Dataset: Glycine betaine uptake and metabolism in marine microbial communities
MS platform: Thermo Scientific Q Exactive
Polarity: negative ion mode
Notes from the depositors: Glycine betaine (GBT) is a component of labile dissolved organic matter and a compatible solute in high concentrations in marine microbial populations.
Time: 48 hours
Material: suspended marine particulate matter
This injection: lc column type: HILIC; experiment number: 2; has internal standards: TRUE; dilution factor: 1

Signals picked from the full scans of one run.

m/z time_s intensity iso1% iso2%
100.039 5 6.1e5 - -
100.003 5 6.1e5 - -
84.008 5 6.0e5 - -
115.003 5 5.9e5 - -
164.082 5 5.2e5 - -
103.002 5 5.2e5 - -
87.019 5 5.0e5 - -
165.041 5 5.0e5 - -
112.039 5 4.3e5 - -
194.988 5 4.2e5 - -
128.034 5 3.7e5 - -
112.003 5 3.5e5 - -
228.070 5 2.6e5 - -
141.019 5 2.2e5 - -
92.995 5 2.0e5 - -
73.016 5 1.9e5 - -
118.029 5 1.8e5 - -
227.057 5 1.7e5 - -
238.978 5 1.3e5 - -
162.982 7 4.9e5 - -
280.983 7 4.3e5 - -
88.039 7 4.2e5 - -
129.018 7 7.4e4 - -
244.985 8 4.3e5 - -
344.979 8 3.8e5 - -
101.023 8 2.1e5 - -
118.917 8 2.1e5 - -
92.024 9 7.0e5 - -
112.998 9 6.0e5 - -
73.028 9 5.2e5 - -
129.055 9 1.2e5 - -
154.087 10 1.7e5 - -
60.869 11 6.5e5 - -
115.075 11 5.1e5 - -
325.185 11 1.5e5 - -
343.995 11 1.1e5 - -
227.202 11 1.1e5 - -
117.018 12 4.1e5 - -
227.975 12 2.0e5 - -
115.039 12 1.9e5 - -
